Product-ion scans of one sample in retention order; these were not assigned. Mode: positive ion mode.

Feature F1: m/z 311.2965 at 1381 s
m/e = 238.9919, 275.1794, 293.1568
height = 185, 371, 999

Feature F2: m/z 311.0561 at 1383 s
m/e = 234.0522, 265.2111, 281.9897, 292.1332, 292.3083, 293.1435
height = 57, 175, 64, 575, 137, 999

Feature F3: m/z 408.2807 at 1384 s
m/e = 319.2418, 337.2403, 354.2524, 372.2532, 390.2546
height = 42, 297, 999, 837, 206

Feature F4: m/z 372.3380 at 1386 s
m/e = 319.2399, 336.2528, 337.2477, 354.2396
height = 133, 63, 363, 999

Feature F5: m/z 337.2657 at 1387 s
m/e = 209.0232, 224.0232, 237.0853, 243.9610, 263.9613, 281.1480, 290.1487, 301.1481, 318.1562, 319.2165
height = 456, 304, 174, 285, 292, 219, 249, 191, 999, 520

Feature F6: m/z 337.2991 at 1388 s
m/e = 210.0550, 219.0598, 259.1485, 263.1166, 282.1765, 293.1538, 293.2926, 300.1174, 305.0331, 319.1971
height = 185, 197, 218, 142, 135, 242, 100, 123, 158, 999

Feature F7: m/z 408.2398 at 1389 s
m/e = 307.0741, 319.2254, 335.1755, 337.2438, 354.2458, 371.2232, 372.2620, 389.1603, 390.3026, 391.1528
height = 74, 118, 80, 434, 999, 79, 614, 166, 276, 109

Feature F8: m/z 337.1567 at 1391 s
m/e = 205.2110, 243.0230, 244.0866, 248.2110, 275.1579, 289.9920, 293.0858, 294.0828, 318.1461, 319.2244
height = 203, 274, 237, 211, 400, 451, 578, 343, 999, 494

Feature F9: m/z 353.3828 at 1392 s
m/e = 243.1796, 253.0996, 279.1021, 280.1171, 317.2327, 318.3063, 329.3539, 335.1481, 335.3238, 345.0232
height = 280, 486, 593, 224, 457, 457, 438, 999, 279, 360

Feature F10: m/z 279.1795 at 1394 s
m/e = 243.2105, 246.8669, 261.1443
height = 193, 231, 999

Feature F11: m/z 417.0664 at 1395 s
m/e = 221.0366, 290.1484, 374.1494, 380.2163, 381.2649, 389.0754, 398.2266, 399.3216, 400.1657, 407.1421
height = 137, 100, 121, 257, 437, 121, 999, 570, 101, 174

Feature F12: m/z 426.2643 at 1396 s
m/e = 209.0604, 271.0903, 289.1408, 313.1320, 331.1922, 349.2571, 366.2268, 391.1859, 408.2238, 409.2154
height = 86, 86, 155, 64, 288, 64, 132, 113, 999, 78

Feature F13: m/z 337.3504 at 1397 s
m/e = 263.1174, 267.0714, 293.1785, 297.1791, 301.1830, 305.1470, 309.2167, 319.1807, 319.3506, 320.3376
height = 971, 379, 194, 358, 354, 135, 977, 999, 114, 202

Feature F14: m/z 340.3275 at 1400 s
m/e = 210.1482, 234.1173, 249.1478, 266.2729, 276.1169, 280.1792, 283.9919, 294.1788, 322.2383, 323.1477
height = 209, 123, 88, 77, 212, 276, 174, 82, 999, 122

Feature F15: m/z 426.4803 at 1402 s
m/e = 209.0748, 289.1824, 313.1973, 331.1834, 348.1940, 349.1921, 366.2287, 391.1988, 408.2197, 409.1453
height = 56, 189, 60, 263, 84, 67, 126, 81, 999, 118

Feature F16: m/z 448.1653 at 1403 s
m/e = 249.0175, 300.1763, 301.2348, 309.0679, 310.1155, 337.2546, 388.2022, 389.2353, 429.2903, 430.2906
height = 46, 623, 58, 999, 88, 42, 185, 64, 64, 62

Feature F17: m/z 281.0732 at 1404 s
m/e = 206.0181, 207.0546, 222.9923, 237.0844, 239.1500, 263.1160
height = 688, 565, 322, 211, 999, 222

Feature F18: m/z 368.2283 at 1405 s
m/e = 298.0376, 308.0469, 326.0740, 349.1949, 350.1481
height = 50, 192, 999, 170, 70

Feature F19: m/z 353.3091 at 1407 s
m/e = 235.0212, 259.2415, 271.0888, 272.1483, 273.2108, 317.0976, 329.3126, 335.1940, 336.3119, 343.2734
height = 110, 78, 136, 96, 126, 129, 326, 999, 136, 123

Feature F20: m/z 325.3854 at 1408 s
m/e = 206.8984, 226.9808, 246.1792, 251.1172, 262.1484, 267.2108, 280.1139, 281.1690, 287.1174, 307.1262
height = 74, 362, 124, 118, 278, 75, 999, 91, 76, 178

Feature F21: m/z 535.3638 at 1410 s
m/e = 337.2155, 480.3568, 481.3961, 481.5472, 482.4165, 499.3959, 500.4225, 517.3561
height = 67, 70, 999, 117, 224, 660, 138, 287

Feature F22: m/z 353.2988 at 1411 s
m/e = 209.0863, 235.0548, 253.1670, 262.9317, 279.1728, 294.1172, 299.0856, 317.2168, 335.1703, 336.2522
height = 108, 149, 251, 113, 99, 201, 87, 262, 999, 313

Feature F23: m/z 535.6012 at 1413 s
m/e = 481.3722, 481.5377, 482.3844, 499.3871, 499.5514, 500.3676, 517.3768, 518.4005
height = 999, 51, 358, 537, 56, 134, 307, 86

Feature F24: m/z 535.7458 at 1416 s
m/e = 337.2539, 481.3736, 482.3741, 499.3950, 500.4019, 517.4106, 518.4359
height = 54, 999, 412, 585, 214, 273, 55

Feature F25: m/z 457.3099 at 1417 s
m/e = 211.1070, 267.1511, 268.1607, 285.1194, 411.2421, 421.3286, 422.1979, 438.3078, 439.2468, 440.2476
height = 85, 156, 71, 132, 45, 133, 44, 97, 999, 92

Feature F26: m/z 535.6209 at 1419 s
m/e = 337.2435, 481.3847, 482.3917, 499.3781, 500.3904, 517.3566, 518.4103
height = 43, 999, 409, 629, 150, 237, 46

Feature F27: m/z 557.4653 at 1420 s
m/e = 422.1986, 455.1675, 538.2583, 539.3721, 540.3672, 547.2703, 548.7307
height = 59, 63, 119, 999, 353, 52, 57

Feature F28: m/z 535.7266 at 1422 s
m/e = 337.3098, 481.3675, 482.4023, 499.3940, 500.3905, 517.3553, 518.4031
height = 57, 999, 393, 680, 151, 293, 73

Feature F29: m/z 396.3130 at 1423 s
m/e = 208.1095, 221.1052, 243.1025, 325.1739, 342.2294, 343.2147, 360.2316, 361.2500, 378.2255, 379.2368
height = 193, 64, 88, 208, 124, 534, 616, 198, 999, 80

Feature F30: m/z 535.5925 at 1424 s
m/e = 481.3701, 482.3978, 499.3713, 500.3817, 517.3864, 518.4052
height = 999, 321, 718, 187, 343, 92

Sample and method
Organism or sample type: Salinispora
MS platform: amaZon X
Preparation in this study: Crude extracts of Salinispora cultures analysed by LC-MS/MS in positive mode on an amaZon X ion-trap instrument.
Run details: material: crude extract of culture; method: positive mode, amaZon X ion trap
Study: Salinispora species from Brazil
